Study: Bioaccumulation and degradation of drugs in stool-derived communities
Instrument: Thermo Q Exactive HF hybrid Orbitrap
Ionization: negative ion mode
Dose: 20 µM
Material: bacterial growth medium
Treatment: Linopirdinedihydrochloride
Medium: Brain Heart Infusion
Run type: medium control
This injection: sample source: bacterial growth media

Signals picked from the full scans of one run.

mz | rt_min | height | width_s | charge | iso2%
153.868 | 2.23 | 1.1e6 | 4 | - | -
417.218 | 2.23 | 9.4e5 | 3 | - | -
453.195 | 2.23 | 7.8e5 | 3 | 1 | 37
557.331 | 2.23 | 7.3e5 | 1 | - | -
230.153 | 2.23 | 5.3e5 | 3 | - | -
227.033 | 2.23 | 4.7e5 | 2 | - | -
320.135 | 2.23 | 2.9e5 | 3 | - | -
274.141 | 2.23 | 2.8e5 | 3 | - | -
285.146 | 2.23 | 2.7e5 | 3 | - | -
255.035 | 2.23 | 2.7e5 | 1 | - | -
219.008 | 2.23 | 2.4e5 | 1 | - | -
264.099 | 2.23 | 2.4e5 | 2 | - | -
157.862 | 2.23 | 2.2e5 | 4 | - | -
66.284 | 2.23 | 2.0e5 | 3 | - | -
269.037 | 2.23 | 2.0e5 | 3 | - | -
374.141 | 2.23 | 1.8e5 | 2 | - | -
266.129 | 2.23 | 1.6e5 | 3 | - | -
66.283 | 2.23 | 1.6e5 | 3 | - | -
134.894 | 2.23 | 1.2e6 | 3 | - | -
82.971 | 2.23 | 1.1e6 | 2 | - | -
290.139 | 2.23 | 7.0e5 | 2 | - | -
155.865 | 2.23 | 6.2e5 | 4 | - | -
368.102 | 2.23 | 5.9e5 | 3 | - | -
70.945 | 2.23 | 5.6e5 | 3 | - | -
72.942 | 2.23 | 4.7e5 | 3 | - | -
326.115 | 2.23 | 4.7e5 | 3 | - | -
372.144 | 2.23 | 4.6e5 | 2 | - | -
363.112 | 2.23 | 3.3e5 | 2 | - | -
261.055 | 2.23 | 3.0e5 | 3 | - | -
337.173 | 2.23 | 2.8e5 | 3 | - | -
328.113 | 2.23 | 2.5e5 | 2 | - | -
270.146 | 2.23 | 1.8e5 | 2 | - | -
254.151 | 2.23 | 1.7e5 | 3 | - | -
461.170 | 2.23 | 1.3e5 | 3 | - | -
332.125 | 2.24 | 6.0e5 | 3 | - | -
136.891 | 2.24 | 3.4e5 | 4 | - | -
195.976 | 2.24 | 3.1e5 | 3 | - | -
329.127 | 2.25 | 1.1e6 | 3 | 1 | 31
174.946 | 2.25 | 3.8e5 | 3 | - | -
140.975 | 2.25 | 3.7e5 | 3 | - | -
87.972 | 2.25 | 3.5e5 | 3 | - | -
142.972 | 2.25 | 3.3e5 | 3 | - | -
193.979 | 2.25 | 2.6e5 | 2 | - | -
78.958 | 2.25 | 1.8e5 | 3 | - | -
197.973 | 2.25 | 1.4e5 | 2 | - | -
170.056 | 2.25 | 4.4e5 | 3 | - | -
373.177 | 2.25 | 4.4e5 | 2 | - | -
279.099 | 2.25 | 4.0e5 | 3 | - | -
215.082 | 2.25 | 3.6e5 | 2 | - | -
423.181 | 2.25 | 2.7e5 | 4 | - | -
88.003 | 2.25 | 1.8e5 | 5 | - | -
172.957 | 2.25 | 1.7e5 | 3 | - | -
144.969 | 2.25 | 1.4e5 | 2 | - | -
200.067 | 2.26 | 8.0e5 | 2 | - | -
165.836 | 2.26 | 8.0e5 | 5 | - | -
221.024 | 2.26 | 7.2e5 | 2 | - | -
328.094 | 2.26 | 7.1e5 | 2 | - | -
164.874 | 2.26 | 5.2e5 | 5 | - | -
334.177 | 2.26 | 5.0e5 | 3 | - | -
370.154 | 2.26 | 4.8e5 | 5 | - | -
488.262 | 2.26 | 4.4e5 | 3 | - | -
228.037 | 2.26 | 4.4e5 | 4 | - | -
212.056 | 2.26 | 2.6e5 | 3 | - | -
202.072 | 2.26 | 2.5e5 | 2 | - | -
425.193 | 2.26 | 2.4e5 | 3 | - | -
265.083 | 2.26 | 2.2e5 | 2 | - | -
193.090 | 2.26 | 1.6e5 | 2 | - | -
200.092 | 2.26 | 1.4e5 | 2 | - | -
162.875 | 2.27 | 1.5e6 | 2 | - | -
405.155 | 2.27 | 1.5e6 | 2 | - | -
182.031 | 2.27 | 1.3e6 | 2 | - | -
207.836 | 2.27 | 1.2e6 | 1 | - | -
205.839 | 2.27 | 1.2e6 | 1 | - | -
245.114 | 2.27 | 1.1e6 | 2 | - | -
369.178 | 2.27 | 1.0e6 | 2 | - | -
231.931 | 2.27 | 8.0e5 | 2 | - | -
162.830 | 2.27 | 8.0e5 | 2 | - | -
300.156 | 2.27 | 6.6e5 | 2 | - | -
231.098 | 2.27 | 6.4e5 | 3 | - | -
301.947 | 2.27 | 6.0e5 | 2 | - | -
527.191 | 2.27 | 5.9e5 | 1 | 1 | -
316.151 | 2.27 | 5.4e5 | 2 | - | -
152.002 | 2.27 | 4.6e5 | 2 | - | -
247.049 | 2.27 | 4.4e5 | 2 | - | -
407.152 | 2.27 | 4.4e5 | 2 | - | -
330.167 | 2.27 | 4.0e5 | 2 | - | -
449.181 | 2.27 | 3.9e5 | 2 | - | -
320.102 | 2.27 | 3.6e5 | 2 | - | -
112.040 | 2.27 | 3.4e5 | 2 | - | -
252.112 | 2.27 | 3.3e5 | 2 | - | -
183.082 | 2.27 | 3.1e5 | 4 | - | -
483.246 | 2.27 | 2.9e5 | 5 | - | -
217.083 | 2.27 | 2.7e5 | 2 | - | -
386.157 | 2.27 | 2.6e5 | 2 | - | -
309.109 | 2.27 | 2.6e5 | 2 | - | -
498.222 | 2.27 | 2.5e5 | 2 | - | -
257.114 | 2.27 | 2.4e5 | 2 | - | -
322.117 | 2.27 | 2.4e5 | 2 | - | -
245.078 | 2.27 | 2.2e5 | 2 | - | -
301.141 | 2.27 | 2.2e5 | 6 | - | -
328.151 | 2.27 | 2.1e5 | 2 | - | -
462.246 | 2.27 | 2.1e5 | 4 | - | -
443.287 | 2.27 | 1.8e5 | 4 | - | -
146.045 | 2.27 | 1.8e5 | 3 | - | -
414.181 | 2.27 | 1.4e5 | 2 | - | -
137.024 | 2.27 | 1.4e5 | 5 | - | -
225.088 | 2.27 | 1.4e5 | 3 | - | -
140.985 | 2.27 | 1.3e5 | 2 | - | -
315.156 | 2.27 | 1.3e5 | 2 | - | -
366.180 | 2.28 | 1.4e6 | 2 | - | -
442.231 | 2.28 | 7.3e5 | 2 | - | -
466.231 | 2.28 | 6.5e5 | 2 | - | -
239.059 | 2.28 | 6.3e5 | 2 | - | -
352.945 | 2.28 | 6.2e5 | 1 | - | -
457.163 | 2.28 | 4.8e5 | 2 | - | -
352.128 | 2.28 | 3.4e5 | 2 | - | -
115.039 | 2.28 | 1.9e5 | 4 | - | -
413.204 | 2.28 | 1.9e5 | 3 | - | -
299.016 | 2.28 | 1.8e5 | 6 | - | -
314.209 | 2.28 | 1.3e6 | 2 | - | -
118.930 | 2.28 | 1.2e6 | 2 | - | -
215.067 | 2.28 | 5.4e5 | 2 | - | -
158.082 | 2.28 | 4.2e5 | 18 | - | -
95.807 | 2.28 | 3.9e5 | 2 | - | -
95.809 | 2.28 | 3.1e5 | 2 | - | -
144.066 | 2.28 | 2.1e5 | 21 | - | -
238.004 | 2.29 | 1.0e6 | 2 | - | -
68.995 | 2.29 | 9.1e5 | 3 | - | -
551.320 | 2.29 | 5.8e5 | 3 | 1 | -
210.077 | 2.29 | 4.7e5 | 2 | - | -
407.173 | 2.29 | 4.7e5 | 2 | - | -
240.001 | 2.29 | 4.1e5 | 2 | - | -
208.114 | 2.29 | 3.9e5 | 2 | - | -
360.977 | 2.29 | 3.9e5 | 2 | - | -
116.050 | 2.29 | 2.9e5 | 2 | - | -
196.072 | 2.29 | 2.6e5 | 4 | - | -
415.202 | 2.29 | 2.3e5 | 7 | - | -
164.664 | 2.29 | 1.5e5 | 2 | - | -
163.482 | 2.29 | 1.4e5 | 2 | - | -
417.226 | 2.30 | 1.4e6 | 1 | - | -
371.005 | 2.30 | 1.3e6 | 2 | - | -
467.192 | 2.30 | 1.0e6 | 2 | 1 | -
184.072 | 2.30 | 6.8e5 | 3 | - | -
165.068 | 2.30 | 6.0e5 | 2 | - | -
241.038 | 2.30 | 4.3e5 | 2 | - | -
454.967 | 2.30 | 4.3e5 | 2 | - | -
310.002 | 2.30 | 3.2e5 | 2 | - | -
236.104 | 2.30 | 2.6e5 | 2 | - | -
325.000 | 2.30 | 2.1e5 | 2 | - | -
373.004 | 2.30 | 2.0e5 | 1 | - | -
292.076 | 2.30 | 1.9e5 | 2 | - | -
72.008 | 2.30 | 1.8e5 | 2 | - | -
62.008 | 2.30 | 1.8e5 | 2 | - | -
397.246 | 2.30 | 7.4e5 | 4 | 1 | -
499.918 | 2.30 | 6.8e5 | 2 | - | -
431.230 | 2.30 | 5.5e5 | 3 | 1 | -
120.927 | 2.30 | 5.3e5 | 3 | - | -
242.078 | 2.30 | 4.6e5 | 2 | - | -
303.168 | 2.30 | 3.9e5 | 2 | - | -
257.162 | 2.30 | 3.9e5 | 2 | - | -
410.170 | 2.30 | 3.3e5 | 4 | 1 | -
238.131 | 2.30 | 3.0e5 | 2 | - | -
543.190 | 2.30 | 2.9e5 | 2 | - | -
405.927 | 2.30 | 2.6e5 | 2 | - | -
342.178 | 2.30 | 2.4e5 | 2 | - | -
384.155 | 2.30 | 1.8e5 | 3 | - | -
388.184 | 2.30 | 1.5e5 | 2 | - | -
312.193 | 2.30 | 1.5e5 | 3 | - | -
300.135 | 2.30 | 1.4e5 | 3 | - | -
363.179 | 2.31 | 1.0e6 | 3 | - | -
288.084 | 2.31 | 3.9e5 | 2 | - | -
333.122 | 2.31 | 3.8e5 | 1 | - | -
337.152 | 2.31 | 3.8e5 | 2 | - | -
583.879 | 2.31 | 2.6e5 | 2 | - | -
211.062 | 2.31 | 2.1e5 | 2 | - | -
245.093 | 2.31 | 2.0e5 | 2 | - | -
538.929 | 2.31 | 1.6e5 | 2 | - | -
291.099 | 2.32 | 8.5e5 | 2 | 1 | -
247.112 | 2.32 | 6.5e5 | 3 | - | -
409.184 | 2.32 | 5.0e5 | 3 | - | -
214.919 | 2.32 | 3.1e5 | 3 | - | -
288.851 | 2.32 | 2.1e5 | 4 | - | -
375.060 | 2.32 | 1.9e5 | 2 | - | -
153.032 | 2.32 | 1.5e5 | 2 | - | -
345.086 | 2.32 | 1.5e5 | 3 | - | -
464.805 | 2.32 | 1.4e6 | 3 | 1 | 34
261.124 | 2.32 | 1.1e6 | 3 | 1 | -
548.767 | 2.32 | 9.4e5 | 3 | - | -
299.138 | 2.32 | 6.8e5 | 2 | - | -
381.972 | 2.32 | 5.6e5 | 3 | - | -
425.205 | 2.32 | 4.8e5 | 3 | - | -
632.728 | 2.32 | 4.7e5 | 3 | - | -
550.765 | 2.32 | 4.4e5 | 3 | - | -
465.933 | 2.32 | 3.3e5 | 2 | - | -
716.690 | 2.32 | 2.7e5 | 2 | - | -
549.895 | 2.32 | 2.6e5 | 2 | - | -
634.727 | 2.32 | 2.6e5 | 3 | - | -
718.689 | 2.32 | 2.2e5 | 2 | - | -
538.738 | 2.32 | 2.1e5 | 3 | - | -
439.220 | 2.32 | 2.1e5 | 3 | - | -
